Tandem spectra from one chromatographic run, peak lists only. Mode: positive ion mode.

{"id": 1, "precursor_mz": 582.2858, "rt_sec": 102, "peaks": [[582.2780, 16], [493.2589, 11], [489.7108, 10], [455.2306, 44], [454.2256, 100], [454.1474, 11], [427.7036, 11], [414.2308, 12], [396.1873, 15], [368.1848, 16], [358.1838, 27], [357.1749, 45], [352.1648, 14], [340.1591, 13], [339.1672, 13], [338.9980, 10], [337.1902, 10], [304.0135, 13], [303.0811, 11], [275.1397, 13], [261.1207, 11], [256.0937, 11], [244.1326, 28], [237.1248, 10], [229.1564, 10], [226.1169, 32], [211.1129, 10], [195.1158, 10], [190.0823, 11], [187.1025, 16], [156.0883, 15], [155.0795, 28], [143.1176, 22], [142.0536, 14], [127.0888, 21], [86.0952, 20]]}

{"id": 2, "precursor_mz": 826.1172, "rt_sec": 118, "peaks": [[624.0282, 2], [623.0309, 11], [622.0291, 100], [540.0123, 2], [206.1006, 3], [205.0975, 13], [189.0747, 3], [188.0710, 42], [146.0600, 2]]}

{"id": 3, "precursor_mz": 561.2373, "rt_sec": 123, "peaks": [[559.2591, 15], [548.3052, 16], [540.2250, 14], [527.2228, 14], [436.1901, 14], [430.2272, 24], [422.2141, 14], [417.1802, 30], [304.1329, 21], [299.1423, 16], [297.1183, 17], [296.1611, 16], [295.1688, 15], [258.1103, 15], [254.0775, 17], [248.1066, 24], [247.1118, 100], [237.0869, 13], [232.1461, 15], [225.0734, 14], [211.1078, 19], [210.1244, 16], [205.0960, 27], [188.0690, 36], [185.0573, 13], [171.0780, 25], [169.0984, 23], [160.0314, 17], [159.0817, 14], [147.0753, 13], [143.1146, 13], [143.0795, 13], [141.1056, 28], [137.0668, 17], [130.0652, 16], [86.0975, 18]]}

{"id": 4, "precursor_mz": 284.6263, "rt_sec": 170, "peaks": [[274.0753, 15], [257.0916, 16], [247.0553, 18], [246.0789, 19], [237.1024, 23], [230.0650, 19], [229.0673, 32], [228.0653, 100], [223.0926, 78], [219.1183, 14], [214.0857, 30], [210.0600, 20], [208.0873, 22], [205.0771, 41], [205.0300, 21], [191.0188, 16], [176.0586, 17], [172.0239, 20], [171.0783, 15], [130.0628, 19], [120.0799, 19], [109.0839, 21], [86.0974, 76]]}

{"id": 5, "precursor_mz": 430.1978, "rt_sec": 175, "peaks": [[430.1953, 43], [423.1823, 7], [411.1217, 4], [408.1988, 4], [407.1941, 7], [405.1788, 4], [399.1929, 4], [381.6651, 16], [381.1676, 44], [380.6638, 100], [380.1699, 6], [380.0840, 3], [372.1561, 9], [371.6627, 6], [366.1753, 3], [365.6778, 8], [357.6551, 4], [356.6660, 3], [343.1620, 4], [330.1388, 20], [318.1412, 4], [317.1353, 4], [316.1442, 11], [310.6635, 17], [310.1597, 32], [297.6784, 4], [296.1685, 5], [287.1606, 16], [270.1308, 5], [267.1007, 3], [252.0751, 3], [84.0463, 6]]}

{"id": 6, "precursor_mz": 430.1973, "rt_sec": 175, "peaks": [[430.1977, 45], [409.2060, 3], [407.7005, 3], [407.1934, 3], [400.2052, 3], [382.6600, 3], [382.1810, 3], [381.6636, 10], [381.1656, 29], [380.6645, 100], [372.1578, 5], [364.6888, 3], [358.1570, 4], [357.1738, 5], [356.6617, 4], [348.6522, 3], [333.1611, 3], [332.1367, 3], [330.1345, 6], [317.1382, 3], [316.1466, 13], [310.6683, 11], [310.1602, 31], [296.1630, 3], [290.1313, 3], [287.1554, 4], [270.1314, 5], [269.1360, 5], [262.1347, 4], [102.0564, 5], [98.0629, 4], [86.0947, 4], [84.0443, 5]]}

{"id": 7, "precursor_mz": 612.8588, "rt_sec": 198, "peaks": [[583.3223, 27], [560.7589, 11], [532.2766, 14], [486.2704, 14], [455.2629, 19], [442.2696, 12], [440.2350, 14], [436.7151, 12], [427.2957, 21], [425.1761, 15], [415.6517, 13], [405.2120, 12], [395.2633, 22], [394.0813, 16], [368.9450, 14], [358.2159, 13], [344.1835, 50], [342.1834, 20], [312.1768, 11], [296.2019, 23], [247.1253, 13], [246.1159, 17], [245.1147, 100], [229.1520, 15], [229.1143, 16], [227.0971, 22], [226.1127, 11], [217.1287, 13], [212.1376, 13], [199.1431, 25], [199.1090, 18], [197.1259, 17], [171.1471, 26], [120.0804, 32], [101.0723, 19], [84.0847, 19]]}

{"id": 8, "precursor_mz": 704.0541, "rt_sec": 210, "peaks": [[697.3207, 13], [678.3479, 15], [673.3339, 11], [662.2722, 13], [656.3350, 13], [644.0082, 52], [638.3405, 16], [633.3384, 13], [632.9980, 25], [632.6554, 12], [593.7384, 14], [589.7765, 13], [583.3182, 13], [579.3288, 12], [567.3519, 12], [546.0059, 14], [537.9223, 14], [482.1750, 11], [425.7136, 25], [425.2110, 24], [419.2233, 11], [354.2020, 12], [296.2062, 13], [258.1143, 15], [245.1110, 41], [230.1125, 12], [228.1335, 18], [217.1313, 11], [211.1402, 18], [200.1383, 100], [195.0788, 11], [184.9321, 12], [183.0953, 12], [110.0729, 11], [86.0960, 42], [84.0431, 11]]}

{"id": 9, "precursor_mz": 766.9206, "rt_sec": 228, "peaks": [[755.7320, 14], [746.3499, 13], [710.8619, 13], [708.9009, 14], [684.4246, 14], [662.8430, 12], [646.0836, 13], [630.3077, 12], [609.3541, 18], [607.3432, 63], [584.3328, 27], [583.3205, 65], [575.3108, 13], [569.8942, 15], [509.2856, 16], [508.2768, 67], [480.2799, 22], [455.2718, 15], [409.2084, 100], [397.2883, 16], [397.1839, 13], [381.2150, 36], [367.2784, 13], [345.1863, 21], [344.1856, 77], [318.1528, 13], [310.1460, 15], [280.0892, 15], [260.1316, 14], [227.1041, 27], [196.1152, 16], [169.1371, 16], [168.1582, 13], [129.1018, 19], [104.0536, 15], [86.0959, 26]]}

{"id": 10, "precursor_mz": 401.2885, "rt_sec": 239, "peaks": [[396.8846, 60], [344.1345, 47], [336.9217, 33], [333.0999, 49], [316.9124, 57], [314.9553, 44], [313.9652, 60], [313.9329, 41], [302.8725, 53], [288.1514, 41], [279.0611, 67], [275.8889, 100], [272.8700, 51], [267.9280, 86], [213.9229, 70], [194.9335, 60], [176.9190, 51], [168.0309, 43], [167.0205, 53], [164.9184, 50], [163.1454, 73], [149.0105, 49], [142.1196, 60], [115.9620, 69], [97.9904, 53], [84.9589, 51]]}

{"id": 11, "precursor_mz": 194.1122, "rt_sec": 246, "peaks": [[192.1108, 8], [178.9983, 5], [174.9758, 10], [171.0354, 7], [141.9697, 9], [136.0450, 10], [135.0937, 6], [135.0440, 100], [124.0885, 6], [122.0787, 4], [121.0164, 6], [118.9520, 5], [114.9170, 5], [109.9663, 6], [107.0489, 70], [104.9583, 9], [103.9461, 5], [98.9728, 4], [80.9954, 7], [80.0498, 5]]}

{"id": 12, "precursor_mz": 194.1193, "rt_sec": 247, "peaks": [[174.0537, 8], [164.9841, 6], [144.9478, 8], [136.9215, 7], [136.0474, 31], [135.0764, 6], [135.0444, 100], [134.9236, 5], [132.0034, 5], [131.9421, 5], [122.0204, 7], [120.9842, 5], [108.0450, 8], [107.0505, 98], [97.9946, 6], [90.9480, 6], [84.9603, 20], [84.0296, 5]]}

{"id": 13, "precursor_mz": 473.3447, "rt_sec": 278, "peaks": [[473.3436, 100], [470.0185, 7], [430.2657, 9], [407.0326, 10], [388.8430, 9], [384.8022, 16], [372.7825, 7], [360.1039, 8], [355.8798, 12], [352.1005, 10], [346.9300, 8], [344.8130, 8], [330.9221, 8], [328.9036, 10], [319.8486, 9], [310.9344, 8], [305.9422, 8], [285.2109, 11], [274.9393, 10], [261.8835, 13], [252.9037, 7], [249.9535, 10], [246.9721, 11], [240.8790, 8], [234.1279, 9], [225.1321, 8], [223.0101, 10], [179.0275, 9], [173.9748, 13], [158.9289, 7], [152.0559, 8], [138.9262, 8], [131.0808, 8], [128.9518, 7], [99.9890, 9], [80.9491, 13]]}

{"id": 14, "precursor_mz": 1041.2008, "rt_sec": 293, "peaks": [[858.5493, 3], [857.5378, 11], [856.5319, 33], [855.5293, 70], [837.5472, 6], [837.0640, 5], [836.5641, 4], [819.5848, 4], [818.5834, 12], [817.5839, 24], [800.5788, 3], [799.5726, 7], [781.5599, 3], [634.4141, 2], [633.9169, 12], [633.4154, 32], [632.9139, 76], [632.4130, 100], [624.9016, 3], [624.4121, 4], [623.9114, 12], [623.4058, 14], [614.9004, 3], [614.3950, 3], [437.2790, 4], [428.2659, 2], [392.2855, 3], [391.2860, 8], [375.2810, 3], [374.2777, 19], [373.2741, 64], [356.2654, 9], [355.2650, 33]]}

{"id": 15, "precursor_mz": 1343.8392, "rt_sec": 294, "peaks": [[842.5719, 4], [841.5750, 18], [840.5686, 56], [839.5632, 100], [432.2824, 8], [431.2766, 36]]}

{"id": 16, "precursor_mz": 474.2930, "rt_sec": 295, "peaks": [[469.2710, 3], [466.2582, 19], [465.2533, 55], [456.2451, 4], [453.2681, 6], [452.3444, 3], [448.2490, 11], [447.2379, 37], [437.2430, 3], [433.2917, 4], [432.2780, 31], [431.2768, 100], [430.2605, 3], [429.2315, 4], [428.3112, 3], [419.2256, 5], [411.2244, 8], [399.4833, 3], [370.0447, 3], [357.2736, 7], [356.2671, 40], [355.2641, 73], [354.2524, 4], [337.2535, 3], [319.2099, 4], [283.1106, 3], [260.1779, 3], [245.1524, 5], [228.1845, 3], [227.1445, 4], [225.1642, 3], [213.1653, 9], [209.1455, 3], [159.1177, 6], [147.0812, 4], [146.1044, 5]]}

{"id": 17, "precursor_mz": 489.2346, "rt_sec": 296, "peaks": [[472.2784, 7], [469.2515, 10], [465.2567, 100], [456.2483, 15], [454.2688, 25], [453.2532, 26], [449.2875, 7], [448.2480, 7], [447.6858, 7], [447.2428, 72], [438.2295, 9], [435.2380, 12], [434.2412, 6], [433.2424, 13], [432.2788, 8], [431.2797, 19], [429.2378, 19], [427.8209, 8], [420.1208, 8], [412.2462, 9], [411.7263, 7], [411.2170, 9], [408.1625, 7], [393.1982, 8], [355.2741, 8], [345.1257, 8], [337.2640, 7], [333.1333, 7], [235.1925, 7], [213.1583, 8], [205.0838, 7], [160.1179, 7], [144.0447, 9], [112.9898, 8], [95.0857, 8], [80.9489, 42]]}

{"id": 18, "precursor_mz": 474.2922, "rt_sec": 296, "peaks": [[472.3016, 4], [471.3275, 3], [466.2549, 26], [465.2563, 44], [456.2430, 4], [453.2602, 11], [449.2867, 16], [447.2418, 45], [436.2585, 6], [432.2814, 22], [432.0446, 4], [431.2753, 72], [431.1750, 5], [430.2404, 7], [429.2287, 5], [419.2278, 4], [417.2414, 6], [409.2290, 3], [393.2091, 4], [373.2772, 11], [356.2677, 14], [355.2630, 100], [353.1599, 5], [340.2659, 5], [317.0848, 5], [292.8973, 4], [261.0901, 4], [259.1694, 3], [248.1052, 3], [247.1774, 4], [241.1993, 3], [229.1639, 5], [214.1650, 4], [200.9560, 4], [195.1375, 4], [165.0587, 6]]}

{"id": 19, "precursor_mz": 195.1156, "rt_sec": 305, "peaks": [[152.9999, 5], [149.0705, 6], [142.9581, 8], [140.0093, 9], [137.0472, 10], [136.9335, 6], [136.0465, 16], [135.0450, 100], [131.9544, 9], [108.0527, 14], [107.0492, 41], [105.9955, 7], [98.9869, 6], [98.0594, 21], [91.0539, 7], [84.9573, 8]]}

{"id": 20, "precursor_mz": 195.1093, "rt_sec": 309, "peaks": [[184.9285, 5], [174.9742, 7], [169.1347, 7], [136.0447, 7], [135.0435, 92], [133.9693, 7], [124.0356, 6], [115.9992, 10], [110.9502, 8], [108.0544, 24], [107.0489, 100], [91.0553, 10]]}

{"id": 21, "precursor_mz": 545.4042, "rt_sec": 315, "peaks": [[545.4050, 100], [475.9810, 8], [470.7647, 7], [468.8162, 8], [459.8824, 7], [454.7790, 10], [447.2542, 17], [442.8937, 11], [435.0021, 10], [429.2173, 9], [415.0436, 12], [409.9008, 12], [405.9432, 12], [393.3072, 6], [392.8764, 6], [386.9941, 7], [378.8995, 5], [337.9232, 6], [333.8812, 13], [322.9964, 7], [322.0270, 13], [311.9488, 8], [290.9451, 9], [272.8959, 7], [260.8714, 7], [230.8947, 10], [188.9211, 9], [177.0098, 8], [148.0296, 8]]}

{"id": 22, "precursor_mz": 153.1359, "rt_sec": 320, "peaks": [[153.1382, 100], [141.0231, 10], [125.1109, 11], [123.0913, 8], [116.9303, 7], [111.0883, 8], [106.9891, 7], [99.9896, 5], [96.0809, 7], [91.9034, 7], [84.9587, 7], [82.0655, 12]]}

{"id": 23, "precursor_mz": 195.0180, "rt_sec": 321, "peaks": [[188.9252, 5], [179.9208, 7], [174.9717, 6], [173.0193, 7], [155.0823, 4], [153.1424, 4], [149.0772, 4], [147.0353, 6], [144.9630, 4], [136.0548, 7], [135.0433, 100], [134.9602, 5], [133.0165, 5], [118.9593, 6], [113.9430, 5], [107.0498, 76], [106.0772, 4], [105.0452, 7], [102.9461, 5], [98.9915, 4], [98.0616, 5], [84.9605, 9], [82.9330, 4]]}

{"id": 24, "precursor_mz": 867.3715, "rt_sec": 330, "peaks": [[865.6255, 5], [862.1133, 4], [796.9886, 4], [770.9942, 4], [758.9706, 4], [710.8486, 5], [692.9216, 5], [688.8741, 6], [655.9677, 5], [605.3726, 5], [594.8242, 4], [592.7848, 4], [538.8787, 4], [524.8334, 4], [481.7607, 4], [455.1658, 21], [454.1714, 45], [453.1671, 100], [438.1890, 7], [437.1857, 10], [421.9039, 4], [398.8987, 4], [374.8707, 4], [338.1828, 4], [336.8681, 5], [320.8943, 8], [286.1397, 5], [251.0888, 6], [230.1175, 5], [183.0324, 6], [175.0307, 5], [166.9261, 5], [110.0672, 8], [102.0545, 4], [86.0997, 8], [80.9481, 5]]}

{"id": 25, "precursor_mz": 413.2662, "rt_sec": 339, "peaks": [[413.2701, 100], [353.8665, 17], [352.8767, 6], [331.2080, 9], [310.1717, 12], [308.9328, 8], [271.1764, 12], [244.9787, 8], [233.9012, 13], [221.8964, 9], [201.1625, 10], [189.9706, 13], [162.9492, 15], [140.0652, 12], [119.0833, 14], [107.0874, 11], [99.0286, 12]]}

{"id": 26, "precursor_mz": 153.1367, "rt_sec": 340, "peaks": [[153.1392, 100], [136.0101, 5], [135.0934, 12], [125.1081, 18], [117.9970, 8], [116.9317, 9], [96.0784, 26], [90.9471, 9], [82.0146, 11]]}

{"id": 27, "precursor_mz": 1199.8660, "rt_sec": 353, "peaks": [[809.5804, 3], [808.5773, 11], [807.5745, 21], [434.2972, 4], [433.2919, 16], [417.2888, 5], [416.2857, 26], [415.2822, 100]]}

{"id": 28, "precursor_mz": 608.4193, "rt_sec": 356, "peaks": [[468.2726, 2], [467.2678, 10], [450.2625, 5], [449.2586, 25], [432.2516, 4], [431.2458, 17], [421.2765, 3], [413.2368, 3], [412.7751, 3], [412.2733, 5], [403.7757, 3], [403.2699, 3], [394.2600, 3], [359.2888, 4], [358.2839, 24], [357.2800, 100], [339.2725, 7], [321.2593, 2], [261.1852, 3], [243.2105, 5], [221.1545, 2], [207.1396, 2], [195.1381, 2], [189.1637, 2], [181.1221, 3], [175.1501, 2], [109.1011, 2]]}

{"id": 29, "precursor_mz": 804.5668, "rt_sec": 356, "peaks": [[608.9229, 3], [608.4209, 4], [434.2966, 3], [433.2923, 17], [416.2858, 20], [415.2824, 100], [357.2809, 4]]}

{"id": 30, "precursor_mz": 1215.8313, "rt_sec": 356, "peaks": [[830.5590, 3], [829.5530, 10], [827.5361, 2], [826.5483, 3], [825.5435, 14], [824.5424, 51], [823.5392, 100], [437.2656, 5], [431.2569, 4]]}

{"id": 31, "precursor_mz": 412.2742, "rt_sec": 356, "peaks": [[395.2254, 22], [359.2885, 4], [358.2834, 25], [357.2775, 100], [340.2736, 4], [339.2699, 4], [321.2566, 2], [301.2170, 6], [275.2037, 5], [261.1802, 5], [257.2260, 3], [247.1712, 7], [246.2652, 2], [229.1935, 3], [223.1649, 3], [221.1527, 6], [215.1827, 7], [207.1389, 3], [203.1827, 4], [195.1370, 13], [181.1223, 4], [175.1496, 6], [169.0990, 3], [163.1476, 4], [161.1334, 6], [151.1150, 3], [149.1354, 6], [147.1173, 5], [135.1145, 4], [133.1030, 4], [121.1024, 5], [109.0999, 3], [109.0664, 2], [107.0868, 6], [105.0677, 4], [95.0861, 4]]}

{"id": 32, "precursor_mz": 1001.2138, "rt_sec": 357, "peaks": [[824.5358, 4], [823.5377, 5], [804.5534, 3], [610.9191, 4], [610.4326, 5], [609.9300, 9], [609.4242, 31], [608.9226, 85], [608.4199, 100], [599.9199, 4], [599.4191, 6], [358.2837, 6], [357.2787, 10]]}

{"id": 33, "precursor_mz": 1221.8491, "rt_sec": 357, "peaks": [[832.5625, 2], [831.5553, 9], [830.5579, 44], [829.5555, 100], [828.5415, 3], [827.5396, 5], [826.5457, 5], [825.5455, 21], [824.5384, 20], [823.5399, 5], [757.5209, 2], [455.2735, 2], [438.2708, 14], [437.2632, 52], [357.2751, 2]]}

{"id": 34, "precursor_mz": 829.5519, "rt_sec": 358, "peaks": [[829.5638, 4], [827.5366, 3], [826.5507, 3], [811.9956, 2], [757.5062, 4], [745.1368, 3], [738.5510, 2], [713.8405, 4], [687.8754, 3], [637.8863, 2], [637.4256, 3], [628.8902, 2], [627.1656, 2], [606.9960, 2], [568.2366, 2], [514.2381, 2], [473.4774, 4], [467.2733, 3], [456.2710, 2], [451.2651, 2], [441.9659, 2], [440.9898, 2], [440.9574, 2], [439.2741, 6], [439.2025, 2], [438.2669, 31], [438.1938, 4], [437.2649, 100], [437.1927, 16], [419.3030, 2], [415.2930, 6], [255.1021, 2], [250.9127, 2]]}

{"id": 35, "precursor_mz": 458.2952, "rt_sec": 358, "peaks": [[449.2581, 6], [437.2530, 3], [436.3036, 3], [435.2366, 3], [434.2954, 6], [433.2974, 11], [431.2483, 4], [416.2847, 32], [415.2816, 100], [414.2376, 2], [413.2406, 6], [358.2895, 4], [357.2783, 11], [277.2206, 2], [272.1224, 2], [253.0781, 2], [240.1805, 2], [236.9520, 2], [195.1379, 3], [177.0605, 2], [147.1189, 7], [131.1222, 2], [121.1066, 2], [96.0759, 2], [83.0593, 2]]}

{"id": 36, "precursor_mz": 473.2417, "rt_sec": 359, "peaks": [[473.2404, 18], [469.2820, 8], [467.2768, 14], [450.2624, 6], [449.2545, 72], [438.2733, 6], [437.2672, 63], [433.3244, 12], [433.2879, 10], [432.2506, 14], [431.2439, 55], [430.2397, 8], [417.2900, 8], [416.2840, 42], [415.2870, 67], [413.2360, 62], [409.2653, 8], [396.2293, 10], [395.2228, 23], [381.6751, 9], [374.1965, 8], [367.1663, 11], [360.8438, 9], [357.2736, 6], [357.1770, 11], [345.0515, 7], [341.0182, 8], [273.1454, 8], [229.1952, 13], [199.1482, 8], [175.1152, 11], [175.0701, 10], [158.9608, 12], [136.1231, 8], [82.9448, 26], [80.9481, 100]]}

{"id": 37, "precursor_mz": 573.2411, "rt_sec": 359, "peaks": [[570.4623, 7], [545.8159, 7], [541.2288, 7], [531.1746, 12], [529.1918, 6], [513.1483, 9], [506.2558, 6], [505.2494, 19], [503.0446, 6], [491.1940, 6], [481.9852, 10], [453.0418, 8], [449.2529, 15], [440.2794, 11], [438.2664, 19], [437.2635, 100], [432.2576, 7], [431.2453, 14], [417.2537, 7], [416.2859, 11], [415.9582, 11], [410.8258, 6], [407.0746, 10], [406.8591, 7], [366.8894, 7], [345.1646, 9], [344.1809, 14], [340.9562, 7], [326.9098, 9], [226.9552, 11], [192.9623, 6], [165.0486, 11], [159.1103, 6], [154.9271, 6], [140.0812, 9], [98.9846, 7]]}

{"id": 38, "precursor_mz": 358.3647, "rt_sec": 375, "peaks": [[358.3688, 100], [342.3636, 7], [340.3571, 9], [321.2608, 8], [316.3505, 7], [311.2372, 9], [303.1431, 9], [260.2026, 12], [257.1913, 10], [247.1663, 12], [243.2122, 9], [224.8802, 8], [224.1761, 11], [221.1492, 7], [219.1797, 8], [215.1846, 19], [201.9699, 9], [201.1579, 7], [175.1478, 19], [169.0914, 20], [151.1168, 10], [148.1179, 9], [147.0231, 6], [143.0921, 10], [136.1173, 10], [135.0612, 13], [133.0972, 9], [119.0858, 9], [119.0538, 11], [109.1039, 8], [107.0856, 16], [105.0737, 15], [101.0449, 12], [95.0878, 11], [94.0775, 6], [77.0042, 8]]}

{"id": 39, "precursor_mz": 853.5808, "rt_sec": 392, "peaks": [[853.5861, 100], [833.0386, 8], [812.9312, 7], [795.2422, 7], [758.8672, 7], [671.5867, 8], [646.7784, 10], [625.3241, 10], [620.3131, 6], [601.9780, 9], [566.9017, 6], [515.7118, 8], [514.8912, 21], [513.9682, 7], [488.8885, 7], [471.0785, 9], [464.1858, 7], [447.2189, 8], [446.9055, 10], [446.8095, 11], [443.7229, 8], [440.9324, 7], [438.7889, 8], [434.9667, 10], [415.1056, 7], [404.9080, 8], [378.9276, 8], [310.9281, 16], [301.1367, 10], [276.9484, 8], [240.9213, 8], [226.9469, 14], [202.9809, 11], [200.9595, 22], [160.1416, 9], [158.9669, 9]]}

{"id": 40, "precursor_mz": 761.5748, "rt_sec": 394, "peaks": [[761.5791, 100], [759.2996, 13], [727.4886, 8], [708.1555, 7], [692.1640, 8], [691.5242, 10], [684.8196, 10], [675.5016, 7], [572.8727, 8], [569.3643, 9], [561.0118, 6], [556.8702, 10], [548.9077, 15], [538.2040, 8], [531.9891, 8], [500.7856, 11], [478.3644, 9], [429.0365, 9], [392.1994, 8], [352.8865, 7], [336.8596, 8], [333.2104, 10], [328.9017, 9], [294.8635, 9], [288.1532, 13], [284.9540, 9], [252.8760, 8], [249.1496, 11], [247.2080, 6], [237.0007, 12], [226.9502, 36], [216.9354, 10], [184.8840, 12], [148.9547, 11], [128.9539, 11], [90.9750, 8]]}

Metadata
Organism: Gardnerella vaginalis
Instrument: maXis
Preparation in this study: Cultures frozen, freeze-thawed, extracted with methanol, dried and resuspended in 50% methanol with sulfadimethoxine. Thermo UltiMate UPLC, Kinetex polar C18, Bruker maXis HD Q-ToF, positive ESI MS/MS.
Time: 72 h anaerobic incubation
Extract: methanol
Medium: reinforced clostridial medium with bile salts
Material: bacterial culture
Method: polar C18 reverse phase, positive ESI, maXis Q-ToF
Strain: Gardnerella vaginalis JCP8481B
Dataset: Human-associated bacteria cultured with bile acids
